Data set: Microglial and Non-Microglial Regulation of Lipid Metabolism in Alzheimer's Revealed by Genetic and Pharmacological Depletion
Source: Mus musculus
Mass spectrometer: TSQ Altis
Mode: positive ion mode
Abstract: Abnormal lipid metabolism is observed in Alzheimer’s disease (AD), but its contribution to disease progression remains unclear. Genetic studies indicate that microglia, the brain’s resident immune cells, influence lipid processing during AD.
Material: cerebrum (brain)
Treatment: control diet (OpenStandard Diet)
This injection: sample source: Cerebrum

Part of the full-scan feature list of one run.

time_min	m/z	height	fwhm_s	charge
6.57	710.2	5.7e5	7	-
6.57	929.6	5.3e5	18	-
6.57	943.9	3.1e5	9	-
6.57	916.3	2.9e5	6	-
6.57	651.1	2.9e5	19	-
6.59	976.4	3.0e5	67	1
6.59	940.4	2.8e5	40	-
6.61	677.2	3.3e5	40	-
6.61	996.7	3.1e5	71	-
6.63	777.4	4.9e5	8	-
6.63	689.3	3.7e5	30	-
6.63	716.2	3.2e5	13	-
6.63	703.5	3.1e5	31	-
6.63	615.6	3.0e5	25	-
6.63	662.4	2.9e5	13	-
6.64	747.1	1.1e6	6	-
6.64	881.5	3.4e5	14	-
6.65	869.9	3.9e5	6	-
6.65	967.7	3.3e5	22	-
6.65	934.4	3.2e5	22	-
6.65	948.2	3.1e5	37	-
6.65	727.1	2.9e5	14	-
6.65	966.9	2.9e5	9	-
6.65	951.7	2.9e5	37	-
6.67	995.2	3.2e5	9	1
6.67	938.5	3.1e5	38	-
6.67	944.3	2.9e5	14	-
6.68	647.5	3.0e5	38	-
6.68	962.8	2.9e5	20	-
6.69	710.5	1.1e6	366	-
6.69	973.6	3.9e5	17	-
6.71	963.7	3.0e5	18	-
6.72	866.2	3.3e5	11	-
6.72	905.0	3.1e5	16	-
6.72	945.9	2.9e5	45	-
6.73	674.8	6.1e5	5	-
6.73	929.7	3.4e5	146	-
6.73	982.7	3.0e5	26	-
6.75	906.3	3.2e5	8	-
6.75	927.3	3.1e5	34	-
6.75	990.4	3.0e5	19	-
6.76	855.6	6.4e5	360	-
6.76	873.6	3.4e5	48	-
6.77	704.4	5.5e5	67	-
6.77	894.5	3.3e5	20	-
6.77	991.7	3.1e5	12	-
6.80	717.8	3.2e5	6	-
6.80	715.8	3.0e5	9	-
6.80	958.1	2.9e5	41	-
6.81	716.9	3.3e5	6	-
6.83	707.2	3.8e5	6	-
6.83	623.7	3.4e5	7	-
6.84	915.5	3.9e5	14	-
6.84	846.9	3.4e5	10	-
6.84	864.1	3.0e5	10	-
6.85	826.2	4.5e5	12	-
6.88	749.8	5.8e5	10	-
6.88	888.1	3.0e5	7	-
6.88	967.0	3.0e5	21	-
6.89	828.7	6.0e5	11	-
6.89	956.8	3.1e5	32	1
6.89	924.3	2.9e5	67	-
6.89	689.3	2.9e5	12	-
6.91	912.9	3.6e5	5	-
6.91	984.4	3.1e5	30	-
6.91	908.1	3.0e5	14	-
6.91	963.4	2.9e5	8	1
6.92	749.1	7.6e5	9	-
6.92	914.3	4.6e5	7	-
6.92	730.2	4.5e5	6	-
6.92	921.6	3.3e5	158	-
6.92	986.5	2.9e5	15	-
6.93	941.1	3.1e5	7	-
6.95	973.4	3.0e5	11	-
6.95	925.5	2.8e5	72	-
6.96	869.6	4.2e5	163	-
6.96	645.8	3.7e5	6	-
6.96	917.6	3.2e5	130	-
6.96	732.8	3.0e5	7	-
6.96	907.2	2.8e5	6	-
6.97	987.8	3.3e5	6	-
6.97	909.9	3.3e5	6	-
6.97	980.6	3.2e5	5	1
6.99	894.9	3.7e5	8	-
6.99	662.0	3.3e5	6	-
9.02	844.6	1.2e6	141	1
9.02	916.6	8.6e5	143	-
9.02	606.5	7.9e5	125	-
9.02	609.2	7.3e5	139	1
9.02	607.3	7.3e5	140	1
9.02	605.5	7.0e5	140	-
9.02	881.6	5.0e5	152	-
9.02	615.5	5.0e5	143	-
9.02	604.4	4.0e5	131	-
9.02	639.6	3.8e5	139	-
9.02	616.4	3.8e5	151	-
9.04	746.5	1.7e6	159	-
9.04	613.5	1.4e6	138	1
9.04	657.5	1.3e6	138	1
9.04	745.5	1.3e6	140	-
9.04	701.5	1.3e6	138	1
9.04	619.4	1.2e6	124	1
9.04	750.6	1.2e6	139	-
9.04	685.3	1.1e6	138	-
9.04	748.4	1.1e6	390	-
9.04	852.6	1.1e6	139	-
9.04	617.5	1.1e6	139	-
9.04	569.3	1.0e6	17	-
9.04	661.4	9.5e5	138	1
9.04	749.4	9.2e5	176	-
9.04	686.4	8.7e5	138	1
9.04	621.4	7.4e5	141	-
9.04	637.3	7.4e5	140	1
9.04	618.5	7.1e5	125	-
9.04	730.6	6.8e5	168	-
9.04	703.5	6.4e5	140	-
9.04	387.0	6.2e5	5	-
9.04	622.5	5.8e5	139	-
9.04	601.4	5.4e5	159	-
9.04	576.4	5.2e5	17	-
9.04	635.3	5.2e5	140	1
9.04	649.4	5.1e5	127	1
9.04	632.5	4.9e5	147	-
9.04	584.4	4.8e5	21	-
9.04	717.5	4.7e5	159	-
9.04	896.5	4.5e5	202	-
9.04	653.0	4.4e5	127	-
9.04	906.5	4.3e5	128	1
9.04	895.5	4.1e5	167	-
9.04	891.6	4.0e5	128	-
9.04	605.0	3.8e5	126	-
9.04	713.5	3.6e5	182	-
9.04	890.5	3.5e5	146	-
9.04	664.4	3.3e5	139	-
9.04	934.6	3.2e5	143	-
9.04	954.7	3.1e5	131	-
9.04	931.5	2.9e5	171	-
9.07	760.6	1.9e7	138	1
9.07	674.4	1.6e7	138	1
9.07	734.5	1.1e7	138	1
9.07	806.6	4.5e6	138	1
9.07	810.6	4.3e6	138	1
9.07	732.4	3.5e6	138	1
9.07	826.6	3.4e6	138	1
9.07	834.6	3.2e6	138	1
9.07	854.6	3.0e6	17	1
9.07	808.6	2.6e6	138	1
9.07	836.6	2.2e6	138	1
9.07	371.1	1.8e6	5	-
9.07	593.3	1.7e6	17	1
9.07	828.6	1.7e6	140	-
9.07	688.5	1.6e6	138	1
9.07	856.6	1.6e6	138	1
9.07	573.4	1.4e6	17	-
9.07	385.2	1.3e6	5	-
9.07	466.3	1.2e6	5	-
9.07	627.3	1.2e6	138	-
9.07	731.5	1.2e6	140	-
9.07	589.4	1.1e6	17	1
9.07	908.6	1.0e6	17	1
9.07	651.4	1.0e6	138	1
9.07	882.6	9.9e5	140	1
9.07	572.5	9.9e5	18	-
9.07	445.1	9.8e5	5	-
9.07	567.3	9.7e5	18	1
9.07	633.4	9.3e5	138	1
9.07	726.5	9.1e5	143	-
9.07	611.3	8.3e5	139	1
9.07	629.5	8.2e5	138	1
9.07	858.6	8.2e5	141	-
9.07	876.6	8.2e5	138	1
9.07	367.2	8.1e5	5	-
9.07	376.2	8.0e5	5	-
9.07	628.4	7.9e5	17	-
9.07	864.6	7.7e5	144	-
9.07	721.5	7.7e5	140	-
9.07	878.6	7.6e5	141	1
9.07	430.3	7.3e5	5	-
9.07	631.4	7.2e5	149	-
9.07	519.2	7.1e5	5	-
9.07	597.4	7.0e5	17	-
9.07	599.2	6.9e5	188	-
9.07	744.6	6.8e5	141	-
9.07	706.5	6.8e5	140	-
9.07	627.8	6.8e5	140	-
9.07	884.6	6.7e5	141	-
9.07	570.5	6.7e5	17	-
9.07	729.6	6.7e5	140	-
9.07	591.3	6.5e5	18	-
9.07	910.6	6.4e5	140	1
9.07	874.5	6.0e5	147	-
9.07	720.5	5.9e5	125	-
9.07	600.2	5.9e5	143	-
9.07	671.5	5.7e5	142	-
9.07	655.5	5.7e5	140	-
9.07	715.4	5.7e5	140	-
9.07	603.4	5.4e5	165	-
9.07	656.5	5.4e5	141	-
9.07	904.6	5.3e5	140	1
9.07	714.5	5.3e5	148	-
9.07	880.6	5.2e5	140	-
9.07	718.4	5.1e5	148	-
9.07	645.5	5.0e5	157	-
9.07	678.5	5.0e5	138	-
9.07	872.6	4.9e5	147	1
9.07	888.6	4.8e5	164	1
9.07	641.5	4.8e5	149	-
9.07	625.3	4.7e5	140	-
9.07	663.5	4.7e5	142	-
9.07	886.7	4.7e5	158	-
9.07	580.3	4.5e5	18	-
9.07	585.4	4.5e5	21	-
9.07	912.6	4.5e5	145	-
9.07	892.7	4.4e5	173	-
9.07	918.4	4.4e5	157	1
9.07	588.4	4.4e5	17	-
9.07	520.3	4.3e5	8	-
9.07	670.4	4.3e5	165	-
9.07	893.6	4.3e5	158	-
9.07	643.4	4.3e5	139	-
9.07	942.6	4.3e5	156	-
9.07	581.3	4.2e5	17	-
9.07	668.4	4.1e5	141	-
9.07	924.6	4.0e5	157	1
9.07	640.4	4.0e5	143	-
9.07	894.6	4.0e5	20	-
9.07	938.6	4.0e5	146	1
9.07	940.7	4.0e5	155	-
9.07	920.6	3.9e5	156	-
9.07	944.6	3.9e5	157	-
9.07	578.4	3.8e5	26	-
9.07	946.6	3.8e5	163	-
9.07	926.7	3.8e5	148	-
9.07	928.6	3.7e5	152	-
9.07	936.6	3.6e5	169	-
9.07	932.6	3.5e5	160	1
9.07	901.6	3.4e5	219	-
9.07	923.6	3.2e5	202	-
9.09	647.5	7.7e5	140	1
9.09	728.4	6.8e5	140	-
9.09	902.6	5.6e5	143	1
9.09	667.4	4.6e5	306	-
9.09	871.6	4.5e5	179	-
9.09	577.1	3.3e5	17	-
9.09	665.3	3.0e5	142	-
9.31	561.4	2.7e6	17	-
9.31	562.4	2.0e6	16	-
9.31	563.4	1.8e6	17	-
9.31	559.4	1.8e6	17	-
9.31	711.5	7.0e5	202	-
9.33	997.0	3.2e5	10	-
9.33	954.4	3.1e5	17	-
9.33	967.1	2.8e5	9	-
9.35	421.2	1.4e6	42	-
9.35	393.2	8.7e5	42	1
9.35	509.3	7.9e5	7	-
9.35	397.2	7.5e5	42	-
9.35	366.2	7.3e5	42	-
9.35	361.2	4.3e5	55	-
9.35	391.2	3.7e5	42	-
9.35	574.4	3.3e5	175	-
9.35	449.2	3.0e5	42	-
9.35	478.2	3.0e5	42	-
9.35	511.1	2.9e5	13	-
9.35	945.6	2.9e5	20	-
9.37	437.1	4.1e5	42	-
9.37	943.5	3.6e5	192	-
9.37	467.2	3.5e5	42	-
9.37	409.2	3.4e5	42	-
9.37	988.0	3.3e5	20	-
9.37	887.9	3.2e5	16	-
9.39	553.3	4.9e5	34	-
9.39	375.1	4.6e5	42	-
9.39	885.3	3.7e5	18	-
9.41	896.7	4.1e5	35	-
9.41	828.0	3.9e5	12	-
9.41	917.2	3.0e5	21	-
9.46	633.7	3.0e5	8	-
9.46	956.6	2.9e5	16	-
9.48	750.7	8.3e5	17	-
9.48	944.0	3.3e5	30	-
9.48	996.4	3.2e5	12	-
9.48	903.5	3.2e5	16	-
9.48	934.6	3.2e5	39	1
9.48	716.2	3.0e5	14	-
9.50	405.2	5.0e5	42	-
9.50	411.1	3.7e5	42	-
9.50	720.0	3.1e5	34	-
9.50	939.4	2.9e5	22	-
9.52	599.9	3.2e5	9	-
9.52	689.1	3.0e5	181	-
9.52	892.1	3.0e5	13	-
9.52	715.3	2.8e5	16	-
9.54	718.0	3.6e5	25	-
9.54	932.4	2.9e5	20	-
9.54	726.9	2.8e5	9	-
9.57	865.7	4.8e5	325	-
9.57	728.8	3.4e5	30	-
9.57	615.2	3.1e5	26	-
9.59	604.4	2.8e5	206	-
9.61	350.2	5.7e6	42	1
9.61	747.9	7.7e5	9	-
9.61	709.6	5.9e5	347	-
9.61	730.2	5.5e5	20	-
9.61	823.0	4.7e5	18	-
9.61	558.5	3.4e5	17	-
9.61	864.2	3.4e5	17	-
9.61	973.6	3.2e5	26	-
9.61	639.5	3.2e5	9	-
9.61	894.5	3.0e5	21	-
9.63	720.5	3.3e5	168	-
9.63	916.6	2.9e5	183	-
9.63	906.1	2.9e5	14	-
9.65	425.2	1.0e6	55	1
9.65	826.4	5.1e5	10	-
9.65	691.6	4.0e5	167	-
9.65	890.7	3.2e5	166	-
9.65	938.0	2.9e5	21	-
9.67	716.2	3.5e5	10	-
9.67	567.4	3.4e5	155	-
9.67	875.6	3.1e5	175	-
9.67	719.5	2.9e5	175	-
9.70	914.5	4.7e5	16	-
9.70	655.6	3.7e5	148	1
9.70	917.6	3.0e5	39	-
9.70	619.2	2.9e5	167	-
9.72	365.1	2.8e6	55	-
9.72	727.9	3.6e5	9	-
9.72	720.9	3.4e5	10	-
9.72	882.0	3.2e5	29	-
9.72	879.1	2.9e5	154	-
9.72	881.1	2.9e5	23	-
9.74	827.3	3.6e5	9	-
9.74	972.7	2.9e5	157	-
9.76	479.2	3.0e5	42	-
9.78	866.7	4.1e5	27	-
9.78	932.9	3.0e5	8	-
9.80	631.3	3.8e5	13	-
9.80	962.6	2.9e5	166	1
9.83	575.4	3.5e5	165	-
9.83	916.3	3.1e5	18	-
9.83	984.7	3.0e5	33	1
9.85	750.5	8.8e5	177	-
9.85	447.2	3.5e5	42	-
9.87	461.2	5.3e5	42	-
9.87	852.3	3.9e5	163	-
9.87	463.2	3.8e5	42	1
9.87	989.6	2.9e5	151	-
9.89	593.1	3.1e5	132	-
9.91	553.0	5.3e5	131	-
9.93	889.9	3.2e5	132	-
9.93	718.9	3.2e5	168	-
9.93	946.7	3.1e5	29	-
9.93	973.9	3.1e5	12	1
9.93	977.8	3.0e5	10	-
9.96	635.5	4.1e5	132	-
9.96	359.1	4.0e5	42	-
9.96	895.3	3.4e5	166	-
9.96	978.4	3.2e5	185	-
9.98	459.2	4.1e5	42	-
9.98	729.2	3.4e5	129	-
9.98	929.7	3.2e5	142	-
9.98	687.4	3.2e5	158	-
9.98	553.7	3.0e5	128	-
9.98	574.2	2.9e5	152	-
9.98	933.6	2.9e5	152	-
10.00	907.6	3.2e5	172	-
10.00	893.9	3.1e5	133	-
10.02	861.1	3.3e5	131	-
10.02	969.5	2.9e5	134	-
10.02	874.7	2.9e5	129	-
10.02	944.3	2.9e5	134	-
10.02	912.0	2.9e5	185	-
10.02	868.1	2.8e5	129	-
12.03	934.3	3.7e5	133	-
12.04	970.9	3.1e5	162	-
12.06	915.8	3.2e5	171	-
12.08	712.4	3.5e5	134	-
12.08	882.1	2.9e5	18	-
12.09	918.8	3.2e5	182	-
12.09	875.0	2.9e5	142	-
12.11	895.7	3.4e5	149	-
12.13	678.4	3.5e5	9	-
12.13	894.9	3.3e5	13	-
12.13	859.1	3.0e5	11	-
12.13	973.7	2.9e5	18	-
12.14	873.6	3.4e5	146	-
12.14	897.0	3.2e5	13	-
12.16	717.0	3.5e5	146	-
12.16	690.5	3.0e5	131	-
12.16	972.3	2.8e5	47	-
12.18	954.2	3.1e5	134	-
12.19	599.7	3.0e5	13	-
12.21	598.9	4.5e5	10	-
12.23	745.6	4.0e5	37	-
12.23	891.5	3.9e5	190	-
12.23	858.6	3.6e5	11	-
12.23	866.4	3.1e5	9	-
12.23	957.5	2.9e5	158	-
12.24	903.5	2.9e5	176	-
